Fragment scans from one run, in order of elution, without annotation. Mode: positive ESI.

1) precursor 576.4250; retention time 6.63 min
277.2236 100
233.1963 80
133.0896 78
165.0955 41
89.0624 40
121.0680 33
177.1171 33
559.3975 29
447.2699 22
147.0845 21
278.2268 21
234.1997 15
209.1229 15
321.2513 13

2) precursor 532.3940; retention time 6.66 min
277.2217 100
233.1946 95
133.0887 74
165.0945 59
121.0672 54
89.0618 44
403.2395 40
177.1160 32
147.0835 27
515.3668 26
209.1212 25
278.2249 21
234.1980 16
321.2485 12

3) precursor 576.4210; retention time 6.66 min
277.2212 100
233.1947 86
133.0883 79
165.0941 45
89.0617 42
121.0670 35
177.1160 33
559.3939 30
147.0833 24
447.2663 23
278.2251 22
209.1210 17
234.1981 17
321.2484 14

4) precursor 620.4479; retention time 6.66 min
277.2217 100
133.0885 84
233.1947 76
89.0617 40
177.1154 39
165.0942 35
603.4197 33
121.0674 27
620.4476 22
278.2252 20
147.0832 20
540.0162 17
321.2487 16
234.1981 16

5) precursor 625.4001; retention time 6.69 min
625.4003 100
622.0369 19
623.0398 5
540.0143 2
477.9969 1
558.0239 1
475.9999 1
455.9937 1
393.9762 1

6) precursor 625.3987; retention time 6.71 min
625.3987 100
622.0350 42
623.0378 11
540.0116 5
477.9948 2
558.0233 2
541.0126 1
393.9749 1
475.9955 1
455.9922 1
415.9799 1

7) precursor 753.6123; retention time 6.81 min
359.2990 100
360.3021 27
341.2879 18
323.2775 11
195.1400 10
149.1344 9
163.1509 9
135.1190 8
249.1877 7
263.2045 7
177.1657 7
209.1571 6
342.2920 5
245.2294 4

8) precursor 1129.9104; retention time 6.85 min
359.2990 100
360.3024 25
341.2881 15
323.2786 5
342.2935 3
195.1405 3
209.1565 3
149.1339 3
263.2039 3
249.1877 3
177.1658 3
163.1499 3
361.3065 3
169.1253 3

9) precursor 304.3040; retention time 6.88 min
304.3036 100
80.0510 22

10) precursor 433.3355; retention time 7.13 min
289.2205 100
161.1347 63
271.2089 26
253.1962 21
147.1188 15
162.1384 13
290.2259 12
179.1085 6
291.2267 5
119.0880 5
143.0880 5
433.3318 4
193.1300 4
115.0772 4

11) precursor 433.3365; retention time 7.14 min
289.2192 100
161.1346 67
271.2086 28
290.2245 23
253.1988 19
162.1355 17
147.1193 13
272.2117 7
149.0970 7
107.0865 6
431.2845 6
246.1295 5
311.2998 5
145.1035 5

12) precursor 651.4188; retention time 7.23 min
651.4152 100
133.0886 14
144.0793 12
177.1145 12
89.0613 9
607.3886 6
649.4117 5
649.4777 4
585.8803 4
216.1575 3
607.8844 3
608.9040 3
523.2915 3
122.0643 3

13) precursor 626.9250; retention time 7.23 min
624.0385 100
625.3997 58
623.0350 17
585.3727 15
625.0419 14
133.0871 12
166.0940 11
221.1457 8
561.3521 7
188.1038 7
89.0620 7
177.1129 7
541.0099 7
586.3727 6

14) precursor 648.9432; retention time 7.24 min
89.0613 100
133.0871 96
607.3843 73
607.8924 67
144.0798 61
647.4329 44
261.2234 42
569.2967 42
166.0906 41
608.3960 40
177.1145 38
190.8477 34
645.4572 30

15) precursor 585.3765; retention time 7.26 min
585.3791 100
561.3544 15
89.0625 11
543.3429 11
133.0880 9
582.3770 9
583.3765 6
144.0785 5
562.3592 5
177.1148 5
558.0236 5
166.0914 4
541.8600 3

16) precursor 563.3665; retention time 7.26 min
563.3635 100
89.0618 9
133.0889 7
177.1150 7
144.0774 5
560.4036 4
560.8575 3
166.0925 3
221.1415 3
560.3497 2
81.0707 2
561.4120 2
189.1674 2
527.3425 2

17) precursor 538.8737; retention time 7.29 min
537.3453 100
133.0879 46
481.3669 35
144.0796 27
124.0829 15
177.1172 14
135.1207 12
313.2778 12
498.3206 11
166.0926 11
289.1657 11
89.0600 10
188.1098 10

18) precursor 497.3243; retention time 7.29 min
497.3234 100
133.0893 18
89.0608 9
494.3185 8
177.1128 7
144.0786 4
155.0169 4
128.9564 3
135.0859 3

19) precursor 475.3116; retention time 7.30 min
475.3108 100
133.0870 23
89.0601 14
177.1207 7
166.0926 7
473.3408 6
102.0703 5
149.0950 4
337.1642 4
134.0884 4

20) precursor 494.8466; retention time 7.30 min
133.0878 100
493.3209 96
89.0607 53
166.0919 37
144.0800 35
177.1144 33
199.1286 14
289.1692 14
178.1191 13
102.0698 13
199.0983 12

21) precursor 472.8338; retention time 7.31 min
133.0879 100
177.1149 45
89.0612 36
121.0644 23
251.0432 15
80.9502 14
159.1216 14
192.9620 13

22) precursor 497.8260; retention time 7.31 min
497.8286 100
133.0883 21
177.1137 18
289.1647 10
89.0596 8
481.2784 8
495.3348 8

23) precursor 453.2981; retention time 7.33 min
453.2965 100
89.0594 15
133.0872 13
437.2405 11
144.0803 11
450.2885 9
177.1140 7
451.2865 6

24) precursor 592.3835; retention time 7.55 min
592.3860 100
133.0880 13
89.0619 9
279.2332 5
177.1156 5
144.0769 4
420.2316 4
589.4158 4
147.1238 4
210.1199 3
317.1677 3
181.1208 3

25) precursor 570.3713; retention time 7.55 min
570.3737 100
133.0878 11
144.0789 6
166.0923 6
421.2291 4
177.1161 3
124.0831 3

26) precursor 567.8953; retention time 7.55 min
133.0882 100
89.0609 82
144.0822 45
102.0668 39
507.3052 38
95.0844 34
166.0897 33

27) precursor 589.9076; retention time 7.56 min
587.4327 100
144.0776 74
133.0863 68
166.0929 42
548.3607 35
333.1865 33
277.2122 31
177.1135 29
553.3412 29
549.3637 26
240.9381 25

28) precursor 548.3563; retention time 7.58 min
548.3595 100
251.2070 6
133.0855 5
121.1021 4
509.2892 4
144.0774 4
73.0311 4
128.9547 4
200.9533 4
149.1353 4
545.3874 3
107.0873 3

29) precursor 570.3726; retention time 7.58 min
570.3727 100
368.3558 41
311.2975 15
369.3548 11
133.0884 8
568.4595 7
166.0951 6
89.0605 5
159.1014 5
80.9497 5
333.1811 5

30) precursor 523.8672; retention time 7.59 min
89.0614 100
133.0883 73
521.3458 66
177.1140 31
221.1402 31
124.0862 30
144.0774 29
95.0846 28

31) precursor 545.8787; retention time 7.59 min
251.2048 100
177.1149 85
133.0890 84
166.0918 77
89.0620 64
121.1041 43
93.0709 39

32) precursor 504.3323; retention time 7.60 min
504.3314 100
133.0895 11
310.3156 7
144.0771 7
501.3203 5
375.1753 5
89.0599 5
166.0920 4

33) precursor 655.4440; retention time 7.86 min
655.4457 100
325.2144 61
653.4366 19
326.2183 15
377.1575 8
652.4311 6
372.2646 6
375.2132 5
371.2574 4
359.2213 4
357.1995 4
327.2260 4
361.2326 3
195.1391 3

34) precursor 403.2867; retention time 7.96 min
403.2858 100
319.1951 12
400.3976 8
320.2043 6
121.1023 4
337.2159 4

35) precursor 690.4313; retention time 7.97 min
690.4296 100
550.5549 22
325.2119 16
653.4356 11
89.0609 9
339.2979 6
687.4666 6

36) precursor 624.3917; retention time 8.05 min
622.0343 100
540.0106 11
477.9944 4
558.0215 4
475.9975 3
393.9744 3

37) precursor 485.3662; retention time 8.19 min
485.3630 100
483.3867 32
483.3353 4
441.3454 3
482.3201 3
97.0672 3

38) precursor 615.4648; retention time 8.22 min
615.4634 100
613.4522 40
597.4518 8
612.4301 6
598.4557 6
336.2256 4
235.1352 4
318.2184 4
280.1656 3
335.2187 3
361.2418 3
107.0880 3
301.2167 3

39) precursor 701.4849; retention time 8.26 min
701.4875 100
184.0744 3
311.2863 2
310.2790 1
128.9505 1
698.4432 1
146.1004 1
309.2833 1

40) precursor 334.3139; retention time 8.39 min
334.3153 100
95.0867 14
81.0720 14
81.0363 12
98.0605 11
110.0610 11
135.1160 8
67.0548 8
166.1236 7
93.0696 7
69.0705 6
168.1406 6
306.3195 6
121.1030 6

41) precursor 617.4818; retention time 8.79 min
617.4795 100
540.0104 74
615.4625 51
477.9943 26
558.0212 26
455.9901 16
475.9963 15
337.2389 15
393.9750 14
415.9759 10
413.9801 9
331.9597 6
541.0112 5
289.9450 5

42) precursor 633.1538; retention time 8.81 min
633.1545 100
357.0714 20
223.0644 10
355.0721 10
356.0746 9
267.0017 7
281.0543 6
268.9998 6
358.0696 5
282.0557 5
431.0894 4
283.0517 4
225.0666 4
285.0093 3

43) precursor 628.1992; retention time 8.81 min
355.0728 100
223.0662 44
356.0724 37
267.0014 37
281.0532 37
341.0211 24
299.0632 23
371.1042 22
357.0710 19
207.0344 18
285.0133 18
225.0469 13
282.0558 12
625.3991 12

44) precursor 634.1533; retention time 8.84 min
634.1556 100
333.1226 49
357.0718 19
358.0789 15
355.1659 11
334.1266 8
356.0710 8
345.1220 7
343.0342 7
283.0520 7
268.9963 7
184.8888 7
245.2364 7
372.1071 6

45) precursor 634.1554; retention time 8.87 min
634.1495 100
333.1238 38
357.0796 21
358.0690 19
282.0564 18
225.0609 15

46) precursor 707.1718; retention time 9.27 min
707.1727 100
357.0738 10
355.0720 10
356.0723 8
281.0543 8
223.0642 5
341.0249 5
283.0510 5
343.0179 5
373.1052 4
184.0741 4
267.0002 3
361.0287 3
225.0633 3

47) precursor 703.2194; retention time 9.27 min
355.0731 100
281.0545 52
223.0649 51
341.0209 39
356.0733 34
371.1032 34
267.0027 29
429.0920 27
357.0692 23
359.0309 18
430.0923 16
207.0352 16
285.0107 16
225.0441 14

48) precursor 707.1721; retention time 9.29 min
707.1725 100
357.0695 16
355.0718 12
356.0778 11
267.0015 7
223.0651 7
343.0193 6
268.9973 6
281.0509 5
282.0548 5
207.0343 5
342.0233 4
225.0633 3
285.0204 3

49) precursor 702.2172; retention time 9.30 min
355.0728 100
223.0663 44
356.0749 40
341.0198 38
359.0312 32
429.0921 31
281.0539 28
357.0712 28
299.0655 27
267.0031 26
371.1039 22
342.0246 22
207.0339 18
360.0336 14

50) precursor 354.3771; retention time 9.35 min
354.3765 100
284.2986 47
285.3011 16
147.1219 4
102.0926 4

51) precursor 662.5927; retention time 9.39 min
662.5920 100
623.3963 7
380.3346 5
659.4224 3
495.2686 3
80.9495 3
624.4102 2
242.8522 2
660.5676 2

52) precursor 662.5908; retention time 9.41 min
662.5927 100
380.3335 7
184.8897 2
660.4430 2
381.3480 2
624.4028 2

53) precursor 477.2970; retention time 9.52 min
253.0448 100
309.1062 54
365.1697 38
254.0468 18
366.1761 12
310.1094 11
242.8507 6
80.9487 5
363.1712 5
184.8911 5
327.1325 4
147.1174 4
271.0596 4
177.0145 4

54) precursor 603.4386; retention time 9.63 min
603.4393 100
324.2050 89
267.1347 39
601.4248 13
601.4833 9
325.2135 7
174.0636 6
268.1395 5
356.2002 5
600.5247 4

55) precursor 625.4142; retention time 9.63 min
622.0324 100
623.0353 22
540.0094 14
477.9937 5
558.0229 5
393.9735 4
625.4061 4
475.9974 3
455.9894 3
541.0123 2
413.9804 2
331.9566 2
415.9750 2

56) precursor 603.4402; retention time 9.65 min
324.2049 100
603.4391 95
267.1357 43
325.2104 26
601.4681 12
281.1541 8
326.2171 7
323.1957 6
356.1988 6
253.1236 5
174.0629 4

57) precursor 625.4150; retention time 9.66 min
622.0322 100
623.0343 24
540.0096 13
477.9925 6
625.4108 5
558.0216 4
393.9718 3
475.9971 3
541.0141 3
413.9795 3
455.9904 2

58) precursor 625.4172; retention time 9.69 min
622.0322 100
623.0356 25
540.0101 12
477.9931 4
558.0204 4
393.9711 3
475.9968 3
455.9921 2
541.0118 2

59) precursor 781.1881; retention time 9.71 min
781.1899 100
355.0724 20
356.0736 15
357.0702 12
281.0531 11
283.0526 9
625.4159 8
224.0655 8
342.0227 7
223.0636 7
431.0884 6
373.0990 6
343.0198 5
358.0663 5

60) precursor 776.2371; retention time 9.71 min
355.0722 100
281.0534 37
341.0205 34
371.1034 33
356.0728 31
223.0651 27
267.0012 24
429.0906 22
357.0731 22
299.0619 21
359.0319 21
285.0114 14
372.1062 13
147.0662 13

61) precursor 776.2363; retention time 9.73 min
355.0726 100
281.0535 37
356.0737 36
341.0238 34
371.1030 33
223.0649 25
429.0924 25
299.0609 19
372.1042 16
357.0704 16
359.0328 13
297.0836 12
285.0110 11
266.9985 11

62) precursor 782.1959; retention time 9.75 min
782.1926 100
357.0723 20
429.3318 18
355.0706 16
281.0526 12
625.4138 8
358.0781 6
359.0659 6
268.9936 5
223.0663 5
283.0512 5
343.0237 5
374.1007 5
431.0875 5

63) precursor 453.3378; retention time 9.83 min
187.0382 100
453.3320 18
450.2928 12
188.0379 11
184.8885 9
90.9778 4

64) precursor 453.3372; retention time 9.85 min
187.0373 100
453.3370 16
188.0419 14
450.2918 12
184.8915 9
80.9493 5
451.3120 4
166.1273 4

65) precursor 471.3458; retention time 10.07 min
471.3423 100
104.9931 54
411.3243 9
184.8917 5
428.3897 4
412.3254 4

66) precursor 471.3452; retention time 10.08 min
471.3428 100
104.9929 74
411.3280 20
412.3265 4
133.0251 3
119.0110 3

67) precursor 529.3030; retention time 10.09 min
471.3441 100
104.9923 32
472.3478 23
80.9483 6
411.3257 5
473.3570 5
184.8891 4

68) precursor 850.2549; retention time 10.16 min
355.0729 100
356.0724 35
281.0522 33
341.0217 32
371.1033 27
223.0646 20
359.0296 19
429.0936 18
299.0640 18
357.0721 17
372.1019 15
267.0035 13
445.1264 11
297.0846 10

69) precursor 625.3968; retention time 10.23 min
622.0320 100
623.0348 25
540.0088 13
625.3951 8
477.9922 5
558.0197 4
393.9720 4
475.9931 3
541.0102 3
455.9918 2

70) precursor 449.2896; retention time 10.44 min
449.2897 100
80.9474 11
187.0363 11
132.9861 6

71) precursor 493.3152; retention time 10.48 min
493.3161 100
187.0391 10

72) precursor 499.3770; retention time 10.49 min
133.0247 100
499.3759 79
411.3221 12
412.3179 5
90.9764 4
497.2752 3

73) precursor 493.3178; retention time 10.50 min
493.3127 100
187.0449 5

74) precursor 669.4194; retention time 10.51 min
669.4240 100
499.3748 51
667.7903 23
500.3796 16
667.4572 15
666.6071 6
133.0246 6
341.2908 4

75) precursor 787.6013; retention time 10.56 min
187.0388 100
787.6068 55
499.3728 8
623.5504 7
500.3803 6
624.5609 6
188.0478 5
281.0548 4
355.0721 3
205.0503 3
784.1909 3
785.1843 3

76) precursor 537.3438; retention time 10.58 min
537.3410 100
264.2708 52
282.2812 19
252.2698 7
265.2746 5
471.3817 4
216.9254 4
283.2876 3

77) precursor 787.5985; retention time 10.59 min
187.0375 100
787.6041 53
188.0409 13
623.5540 12
499.3830 4
237.0791 4
355.0735 4
785.5524 3
624.5691 3

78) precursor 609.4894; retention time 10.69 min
609.4916 100
355.0751 6
607.4575 6
356.0692 4
281.0543 4
221.0889 4
80.9507 4

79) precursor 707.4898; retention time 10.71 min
639.4976 100
640.5028 53
641.5038 11
216.9260 5
90.9768 5
705.5296 4

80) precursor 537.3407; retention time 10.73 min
537.3428 100
282.2825 12
281.2975 4
283.2733 4
408.7871 3

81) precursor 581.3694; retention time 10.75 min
581.3693 100
513.3909 20
514.3973 12
133.0251 6
90.9782 4
515.4042 3

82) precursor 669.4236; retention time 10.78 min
669.4236 100
667.5504 29
667.7867 7
226.9518 7
667.4510 6
353.2689 5
216.9210 3

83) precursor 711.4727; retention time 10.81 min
675.4951 100
676.4935 54
80.9476 31
653.5132 30
709.1613 22
654.5142 20
677.5012 16
419.2517 14
82.9460 12

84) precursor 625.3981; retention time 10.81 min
622.0314 100
623.0357 26
540.0070 14
625.3953 13
558.0191 5
455.9892 3
541.0105 3
393.9747 3
477.9928 3
475.9941 2
413.9792 2
415.9764 2

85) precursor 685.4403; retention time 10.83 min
685.4387 100

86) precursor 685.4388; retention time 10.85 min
685.4387 100

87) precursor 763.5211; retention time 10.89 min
101.0714 100
701.5126 16
102.0753 13
702.5168 7
90.9801 5
419.2610 4
703.5305 4
761.4798 3

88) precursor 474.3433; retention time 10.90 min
474.3433 100
208.0445 14
209.0527 4
90.9780 2
471.3316 2
210.0424 1
132.9888 1

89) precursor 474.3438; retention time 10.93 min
474.3427 100
208.0434 16
209.0516 7
210.0583 2
471.3385 1
132.9908 1
472.3350 1
216.9295 1

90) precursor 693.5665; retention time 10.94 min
693.5696 100
353.2727 8
527.4039 4
115.0386 2
226.9539 2
416.3124 2
216.9222 2
354.2720 2
633.1501 2

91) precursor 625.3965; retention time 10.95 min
622.0330 100
623.0342 20
625.3958 16
540.0090 11
477.9913 5
558.0196 5
475.9931 3
541.0171 2
393.9773 2
455.9883 2
413.9793 2
415.9752 2

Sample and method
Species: Homo sapiens
Acquired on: maXis
Preparation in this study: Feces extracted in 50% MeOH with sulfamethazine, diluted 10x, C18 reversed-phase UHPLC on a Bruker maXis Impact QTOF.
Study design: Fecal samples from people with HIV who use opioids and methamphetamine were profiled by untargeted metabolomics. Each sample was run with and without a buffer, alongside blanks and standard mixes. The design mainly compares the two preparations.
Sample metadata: material: feces; clinical group: HIV infection with opioid and methamphetamine addiction; extract: 50% methanol; treatment: with buffer; method: C18 RP-UHPLC, Bruker maXis Impact
Study: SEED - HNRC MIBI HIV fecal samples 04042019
